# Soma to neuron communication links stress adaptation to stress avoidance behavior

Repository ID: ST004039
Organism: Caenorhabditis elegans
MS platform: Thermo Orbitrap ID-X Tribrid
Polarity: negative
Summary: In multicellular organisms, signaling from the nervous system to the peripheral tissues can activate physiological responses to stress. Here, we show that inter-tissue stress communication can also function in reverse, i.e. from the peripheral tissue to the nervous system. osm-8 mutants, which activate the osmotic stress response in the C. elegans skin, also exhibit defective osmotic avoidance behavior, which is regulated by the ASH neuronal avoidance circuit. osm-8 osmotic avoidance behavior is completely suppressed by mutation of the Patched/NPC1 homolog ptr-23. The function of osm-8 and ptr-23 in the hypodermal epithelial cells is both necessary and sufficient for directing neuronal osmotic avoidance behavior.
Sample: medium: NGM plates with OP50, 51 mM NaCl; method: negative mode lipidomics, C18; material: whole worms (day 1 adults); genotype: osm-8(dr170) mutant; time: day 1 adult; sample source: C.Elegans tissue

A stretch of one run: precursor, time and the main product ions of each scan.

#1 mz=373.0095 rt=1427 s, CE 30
{59.014, 297}
{61.988, 999}
{127.002, 346}
{141.017, 409}
{143.992, 233}

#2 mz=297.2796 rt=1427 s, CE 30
{121.030, 663}
{297.281, 999}

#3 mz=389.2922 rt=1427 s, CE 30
{59.014, 999}
{143.991, 34}

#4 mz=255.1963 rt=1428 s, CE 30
{255.204, 24}
{255.233, 999}

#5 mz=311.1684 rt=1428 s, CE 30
{57.067, 208}
{61.988, 219}
{91.946, 256}
{223.208, 658}
{267.196, 311}
{311.170, 999}

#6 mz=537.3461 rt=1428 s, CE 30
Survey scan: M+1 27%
{59.014, 746}
{146.965, 639}
{337.383, 537}
{477.332, 999}
{494.358, 586}

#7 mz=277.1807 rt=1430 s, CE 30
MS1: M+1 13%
{59.014, 128}
{277.181, 999}

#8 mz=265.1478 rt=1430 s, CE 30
{71.303, 102}
{73.119, 93}
{100.680, 89}
{121.029, 999}
{254.186, 94}
{265.150, 410}

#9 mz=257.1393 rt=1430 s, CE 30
{59.910, 550}
{83.050, 817}
{112.986, 671}
{210.040, 733}
{213.003, 577}
{257.139, 999}

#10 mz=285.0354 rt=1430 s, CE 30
{59.014, 228}
{121.030, 999}
{141.018, 68}
{203.033, 292}

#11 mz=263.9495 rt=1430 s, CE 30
{68.484, 957}
{104.691, 999}
{108.492, 878}
{139.192, 988}
{173.949, 933}

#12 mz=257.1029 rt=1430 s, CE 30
{56.048, 688}
{92.927, 818}
{257.106, 999}
